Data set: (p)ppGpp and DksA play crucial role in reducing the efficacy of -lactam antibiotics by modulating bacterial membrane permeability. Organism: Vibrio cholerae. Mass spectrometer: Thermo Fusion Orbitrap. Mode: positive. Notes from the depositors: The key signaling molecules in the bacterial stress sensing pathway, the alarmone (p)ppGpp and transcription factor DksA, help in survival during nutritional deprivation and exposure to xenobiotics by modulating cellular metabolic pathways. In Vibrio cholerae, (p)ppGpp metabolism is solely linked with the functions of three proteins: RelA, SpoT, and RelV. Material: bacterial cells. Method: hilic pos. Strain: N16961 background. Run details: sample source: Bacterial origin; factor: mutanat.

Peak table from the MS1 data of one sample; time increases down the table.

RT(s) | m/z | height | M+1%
455 | 306.858 | 1.8e4 | -
455 | 350.848 | 1.7e4 | -
455 | 244.876 | 1.6e4 | -
455 | 244.871 | 1.5e4 | -
455 | 392.833 | 1.4e4 | -
455 | 111.055 | 1.3e4 | -
455 | 538.816 | 1.2e4 | -
455 | 312.892 | 1.2e4 | -
455 | 324.882 | 1.1e4 | -
455 | 286.868 | 1.0e4 | -
455 | 370.851 | 9.3e3 | -
455 | 286.886 | 7.8e3 | -
455 | 558.831 | 7.6e3 | -
455 | 576.771 | 7.3e3 | -
455 | 450.791 | 6.5e3 | -
455 | 406.802 | 6.4e3 | -
455 | 344.827 | 6.3e3 | -
457 | 266.866 | 4.8e4 | -
457 | 300.837 | 2.6e4 | -
457 | 202.886 | 2.2e4 | -
457 | 74.060 | 2.2e4 | -
457 | 348.869 | 2.1e4 | -
457 | 218.917 | 2.1e4 | -
457 | 154.134 | 1.7e4 | -
457 | 138.938 | 1.6e4 | -
457 | 326.822 | 1.4e4 | -
457 | 366.809 | 1.3e4 | -
457 | 372.830 | 1.3e4 | -
457 | 302.834 | 1.3e4 | -
457 | 430.789 | 9.6e3 | -
457 | 408.807 | 8.5e3 | -
457 | 368.806 | 8.3e3 | -
457 | 328.866 | 8.3e3 | -
457 | 528.766 | 7.1e3 | -
457 | 178.899 | 7.0e3 | -
457 | 186.918 | 6.9e3 | -
457 | 222.889 | 6.7e3 | -
457 | 342.848 | 6.3e3 | -
457 | 422.775 | 6.1e3 | -
458 | 393.286 | 4.0e4 | -
458 | 324.824 | 3.7e4 | -
458 | 260.845 | 2.1e4 | -
458 | 274.274 | 1.9e4 | -
458 | 262.842 | 1.3e4 | -
458 | 364.817 | 1.3e4 | -
458 | 131.118 | 1.0e4 | -
458 | 340.856 | 9.4e3 | -
458 | 320.801 | 9.1e3 | -
458 | 322.832 | 8.8e3 | -
458 | 204.226 | 7.8e3 | -
458 | 406.827 | 7.8e3 | -
458 | 554.789 | 7.5e3 | -
458 | 386.825 | 7.4e3 | -
458 | 284.876 | 6.6e3 | -
458 | 654.746 | 6.3e3 | -
458 | 412.848 | 5.5e3 | -
458 | 315.212 | 5.5e3 | -
460 | 399.145 | 2.8e4 | -
460 | 316.811 | 2.1e4 | -
460 | 127.123 | 1.6e4 | -
460 | 318.803 | 1.4e4 | -
460 | 83.061 | 1.2e4 | -
460 | 260.850 | 1.1e4 | -
460 | 470.807 | 1.1e4 | -
460 | 416.215 | 8.4e3 | -
460 | 196.181 | 8.1e3 | -
460 | 473.265 | 8.0e3 | -
460 | 466.765 | 7.0e3 | -
460 | 548.781 | 6.6e3 | -
460 | 374.770 | 6.4e3 | -
460 | 301.116 | 5.8e3 | -
460 | 418.760 | 5.6e3 | -
462 | 268.864 | 9.2e3 | -
462 | 366.822 | 7.3e3 | -
462 | 444.783 | 7.2e3 | -
462 | 204.883 | 7.0e3 | -
462 | 220.915 | 6.9e3 | -
462 | 202.892 | 6.6e3 | -
462 | 544.740 | 6.1e3 | -
464 | 432.238 | 4.2e4 | 30
464 | 158.922 | 2.0e4 | -
464 | 300.863 | 1.7e4 | -
464 | 112.051 | 9.0e3 | -
464 | 384.780 | 8.9e3 | -
464 | 364.843 | 7.8e3 | -
464 | 458.712 | 7.2e3 | -
464 | 570.763 | 6.8e3 | -
464 | 442.739 | 6.5e3 | -
464 | 546.737 | 6.3e3 | -
464 | 247.165 | 6.3e3 | -
464 | 586.737 | 5.9e3 | -
464 | 79.990 | 5.7e3 | -
464 | 376.767 | 5.7e3 | -
464 | 506.784 | 5.7e3 | -
464 | 360.801 | 5.5e3 | -
465 | 136.062 | 5.6e4 | -
465 | 180.904 | 3.7e4 | -
465 | 234.891 | 1.2e4 | -
465 | 424.781 | 8.5e3 | -
465 | 486.781 | 8.4e3 | -
465 | 194.873 | 8.1e3 | -
465 | 220.896 | 5.7e3 | -
465 | 434.733 | 5.3e3 | -
467 | 200.894 | 3.8e4 | -
467 | 282.840 | 2.6e4 | -
467 | 318.808 | 1.3e4 | -
467 | 278.816 | 1.2e4 | -
467 | 163.061 | 1.1e4 | -
467 | 302.842 | 7.8e3 | -
467 | 380.791 | 7.1e3 | -
467 | 402.799 | 6.8e3 | -
467 | 522.758 | 6.7e3 | -
467 | 236.884 | 6.0e3 | -
467 | 462.755 | 5.9e3 | -
467 | 480.760 | 5.7e3 | -
467 | 482.739 | 5.3e3 | -
469 | 141.139 | 3.7e4 | -
469 | 340.798 | 2.2e4 | -
469 | 276.819 | 2.1e4 | -
469 | 342.796 | 1.1e4 | -
469 | 276.824 | 1.1e4 | -
469 | 180.088 | 9.6e3 | -
469 | 356.830 | 7.8e3 | -
469 | 446.763 | 7.2e3 | -
469 | 358.822 | 6.6e3 | -
469 | 338.772 | 6.1e3 | -
469 | 428.822 | 5.3e3 | -
469 | 520.713 | 5.3e3 | -
471 | 96.922 | 3.3e4 | -
471 | 258.853 | 3.2e4 | -
471 | 336.774 | 1.5e4 | -
471 | 98.919 | 1.3e4 | -
471 | 220.857 | 7.1e3 | -
471 | 460.757 | 6.8e3 | -
471 | 196.870 | 6.8e3 | -
471 | 478.729 | 6.0e3 | -
471 | 388.342 | 5.9e3 | -
471 | 502.755 | 5.9e3 | -
471 | 75.055 | 5.7e3 | -
471 | 302.861 | 5.6e3 | -
471 | 394.347 | 5.6e3 | -
473 | 218.860 | 1.9e4 | -
473 | 132.102 | 1.4e4 | -
473 | 334.777 | 1.2e4 | -
473 | 238.863 | 1.2e4 | -
473 | 398.757 | 9.1e3 | -
473 | 312.795 | 8.8e3 | -
473 | 400.754 | 8.2e3 | -
473 | 418.773 | 6.1e3 | -
473 | 410.707 | 5.9e3 | -
473 | 344.840 | 5.2e3 | -
474 | 162.900 | 3.0e4 | -
474 | 332.785 | 2.0e4 | -
474 | 352.748 | 1.5e4 | -
474 | 268.806 | 1.0e4 | -
474 | 290.269 | 9.3e3 | -
474 | 360.978 | 8.9e3 | -
474 | 374.796 | 8.0e3 | -
474 | 270.803 | 7.9e3 | -
474 | 298.871 | 6.4e3 | -
474 | 560.714 | 6.4e3 | -
474 | 564.756 | 5.8e3 | -
476 | 274.826 | 2.3e4 | -
476 | 152.092 | 2.2e4 | -
476 | 254.837 | 1.5e4 | -
476 | 334.782 | 1.3e4 | -
476 | 316.837 | 1.2e4 | -
476 | 348.070 | 7.9e3 | -
476 | 284.838 | 5.8e3 | -
478 | 203.223 | 5.5e4 | -
478 | 318.816 | 8.9e3 | -
478 | 354.746 | 6.0e3 | -
478 | 252.857 | 5.7e3 | -
478 | 108.056 | 5.6e3 | -
480 | 356.772 | 1.3e4 | -
480 | 394.290 | 1.0e4 | -
480 | 210.847 | 9.6e3 | -
480 | 414.731 | 7.9e3 | -
480 | 148.060 | 7.5e3 | -
480 | 318.835 | 5.7e3 | -
480 | 452.705 | 5.2e3 | -
481 | 102.055 | 6.8e3 | -
483 | 216.868 | 1.9e4 | -
483 | 358.980 | 1.7e4 | -
483 | 294.790 | 1.6e4 | -
483 | 133.134 | 1.1e4 | -
483 | 276.253 | 9.4e3 | -
483 | 289.141 | 6.8e3 | -
483 | 155.143 | 6.6e3 | -
485 | 348.759 | 1.1e4 | -
485 | 390.770 | 7.6e3 | -
485 | 306.740 | 6.7e3 | -
485 | 552.661 | 5.8e3 | -
485 | 386.728 | 5.2e3 | -
487 | 350.751 | 1.4e4 | -
487 | 138.066 | 1.1e4 | -
487 | 350.757 | 8.1e3 | -
487 | 256.834 | 7.0e3 | -
487 | 392.767 | 6.7e3 | -
487 | 476.731 | 6.3e3 | -
487 | 294.855 | 5.7e3 | -
489 | 292.793 | 2.2e4 | -
489 | 263.249 | 9.2e3 | -
489 | 328.769 | 9.1e3 | -
489 | 512.708 | 6.8e3 | -
490 | 196.878 | 4.1e4 | -
490 | 366.725 | 1.3e4 | -
490 | 416.728 | 6.0e3 | -
490 | 538.732 | 5.7e3 | -
492 | 215.223 | 3.2e4 | -
492 | 358.770 | 7.9e3 | -
492 | 86.097 | 6.6e3 | -
492 | 494.703 | 6.2e3 | -
494 | 144.102 | 9.4e3 | -
494 | 236.831 | 6.7e3 | -
496 | 161.128 | 3.3e4 | -
496 | 198.876 | 7.1e3 | -
496 | 212.844 | 6.8e3 | -
496 | 176.894 | 5.9e3 | -
497 | 272.808 | 6.2e3 | -
497 | 167.048 | 6.0e3 | -
497 | 426.681 | 5.8e3 | -
497 | 215.164 | 5.4e3 | -
497 | 362.707 | 5.3e3 | -
499 | 145.134 | 1.2e4 | -
499 | 286.777 | 1.1e4 | -
499 | 297.058 | 9.5e3 | -
499 | 330.767 | 8.9e3 | -
499 | 125.107 | 6.7e3 | -
499 | 274.246 | 5.7e3 | -
499 | 227.201 | 5.5e3 | -
501 | 122.081 | 6.0e4 | -
501 | 203.081 | 1.1e4 | -
501 | 152.888 | 1.0e4 | -
501 | 195.123 | 9.9e3 | -
501 | 392.749 | 6.2e3 | -
501 | 611.185 | 5.5e3 | -
503 | 116.071 | 2.1e4 | -
503 | 133.097 | 1.9e4 | -
503 | 306.264 | 6.7e3 | -
503 | 432.702 | 5.8e3 | -
503 | 134.081 | 5.5e3 | -
503 | 290.813 | 5.3e3 | -
505 | 284.779 | 1.2e4 | -
505 | 292.220 | 9.2e3 | -
505 | 128.107 | 7.3e3 | -
505 | 376.260 | 7.0e3 | -
506 | 88.076 | 3.2e4 | -
506 | 260.197 | 2.2e4 | -
508 | 306.787 | 6.5e3 | -
508 | 288.774 | 6.0e3 | -
508 | 342.983 | 5.5e3 | -
510 | 102.091 | 6.8e4 | -
510 | 99.092 | 2.2e4 | -
510 | 128.071 | 2.2e4 | -
510 | 280.983 | 1.9e4 | -
510 | 207.051 | 1.6e4 | -
510 | 265.009 | 1.2e4 | -
510 | 115.087 | 1.1e4 | -
510 | 354.916 | 1.0e4 | -
510 | 191.077 | 9.9e3 | -
510 | 282.981 | 9.2e3 | -
510 | 414.872 | 7.5e3 | -
510 | 263.017 | 5.9e3 | -
510 | 400.942 | 5.5e3 | -
512 | 296.957 | 1.1e4 | -
512 | 129.102 | 9.5e3 | -
512 | 356.913 | 8.9e3 | -
512 | 338.942 | 8.4e3 | -
512 | 85.065 | 7.5e3 | -
512 | 185.069 | 6.8e3 | -
512 | 298.955 | 6.1e3 | -
513 | 84.081 | 4.7e4 | -
513 | 191.139 | 3.6e4 | -
513 | 156.077 | 1.7e4 | -
515 | 127.098 | 7.9e4 | -
515 | 213.075 | 2.6e4 | -
515 | 70.065 | 2.5e4 | -
515 | 129.114 | 1.6e4 | -
515 | 189.160 | 1.5e4 | -
515 | 235.057 | 1.4e4 | -
515 | 197.101 | 1.1e4 | -
515 | 145.108 | 1.0e4 | -
515 | 85.076 | 5.5e3 | -
515 | 213.207 | 5.3e3 | -
515 | 110.071 | 5.3e3 | -
517 | 112.087 | 3.3e4 | -
517 | 146.092 | 1.6e4 | -
517 | 251.031 | 1.0e4 | -
517 | 148.108 | 8.7e3 | -
517 | 173.103 | 7.6e3 | -
517 | 406.744 | 6.0e3 | -
517 | 97.101 | 5.2e3 | -
519 | 232.166 | 1.0e4 | -
519 | 394.746 | 6.1e3 | -
519 | 174.160 | 5.2e3 | -
520 | 128.082 | 5.5e3 | -
522 | 430.705 | 6.6e3 | -
522 | 227.223 | 5.6e3 | -
524 | 372.319 | 5.6e3 | -
526 | 176.093 | 8.6e3 | -
526 | 141.005 | 5.2e3 | -
528 | 270.810 | 1.3e4 | -
528 | 98.060 | 5.4e3 | -
529 | 298.814 | 1.5e4 | -
529 | 195.122 | 8.3e3 | -
529 | 115.050 | 5.9e3 | -
529 | 315.253 | 5.8e3 | -
529 | 300.812 | 5.4e3 | -
531 | 214.850 | 9.0e3 | -
531 | 308.784 | 6.1e3 | -
531 | 538.163 | 5.6e3 | -
531 | 306.272 | 5.2e3 | -
533 | 228.818 | 1.3e4 | -
533 | 556.703 | 5.7e3 | -
533 | 84.045 | 5.2e3 | -
535 | 368.722 | 1.4e4 | -
535 | 388.342 | 6.7e3 | -
535 | 404.699 | 5.8e3 | -
535 | 310.310 | 5.2e3 | -
536 | 492.705 | 5.8e3 | -
536 | 200.128 | 5.6e3 | -
538 | 195.123 | 9.1e3 | -
540 | 360.709 | 8.0e3 | -
542 | 406.744 | 7.6e3 | -
542 | 580.729 | 5.2e3 | -
543 | 530.679 | 5.4e3 | -
547 | 358.712 | 5.4e3 | -
549 | 94.930 | 5.5e4 | -
549 | 297.229 | 4.6e4 | 17
549 | 90.055 | 1.1e4 | -
551 | 174.896 | 2.9e4 | -
551 | 283.213 | 2.6e4 | 17
551 | 290.800 | 1.8e4 | -
551 | 344.743 | 1.2e4 | -
552 | 203.085 | 1.1e4 | -
552 | 346.740 | 9.3e3 | -
552 | 408.741 | 6.4e3 | -
552 | 380.673 | 6.3e3 | -
552 | 548.651 | 5.4e3 | -
554 | 140.115 | 5.2e3 | -
559 | 212.852 | 3.4e4 | -
559 | 195.123 | 8.8e3 | -
559 | 137.107 | 5.3e3 | -
559 | 314.845 | 5.3e3 | -
561 | 229.143 | 5.8e3 | -
561 | 218.866 | 5.6e3 | -
563 | 203.081 | 9.6e3 | -
563 | 420.673 | 7.0e3 | -
563 | 370.720 | 6.1e3 | -
563 | 252.171 | 5.4e3 | -
565 | 684.203 | 8.3e3 | -
567 | 165.051 | 3.0e4 | -
567 | 270.829 | 8.4e3 | -
567 | 378.675 | 7.2e3 | -
567 | 544.656 | 5.7e3 | -
567 | 568.635 | 5.6e3 | -
568 | 442.655 | 8.2e3 | -
568 | 466.681 | 6.4e3 | -
570 | 382.699 | 1.2e4 | -
574 | 364.733 | 9.4e3 | -
574 | 324.711 | 5.2e3 | -
574 | 492.705 | 5.2e3 | -
575 | 222.112 | 8.0e3 | -
575 | 148.060 | 6.3e3 | -
577 | 572.677 | 6.0e3 | -
577 | 454.605 | 5.2e3 | -
579 | 418.676 | 5.6e3 | -
581 | 116.053 | 7.1e3 | -
581 | 596.703 | 6.1e3 | -
581 | 114.066 | 5.7e3 | -
583 | 408.723 | 8.1e3 | -
583 | 392.652 | 6.0e3 | -
583 | 436.647 | 5.2e3 | -
584 | 304.743 | 1.1e4 | -
584 | 102.055 | 5.4e3 | -
584 | 221.154 | 5.2e3 | -
586 | 203.081 | 1.1e4 | -
588 | 263.249 | 1.0e4 | -
588 | 115.088 | 5.2e3 | -
590 | 334.790 | 8.8e3 | -
590 | 255.243 | 7.9e3 | -
590 | 246.790 | 5.2e3 | -
591 | 308.767 | 2.0e4 | -
597 | 195.123 | 8.9e3 | -
598 | 286.784 | 1.2e4 | -
598 | 542.611 | 6.0e3 | -
598 | 272.808 | 5.6e3 | -
602 | 332.811 | 8.0e3 | -
602 | 252.863 | 5.3e3 | -
604 | 372.746 | 1.0e4 | -
606 | 277.265 | 2.4e4 | -
607 | 203.085 | 9.9e3 | -
607 | 302.746 | 9.2e3 | -
607 | 227.223 | 5.2e3 | -
609 | 468.582 | 8.1e3 | -
609 | 374.744 | 7.1e3 | -
609 | 310.820 | 5.5e3 | -
611 | 242.284 | 6.8e3 | -
611 | 213.185 | 5.5e3 | -
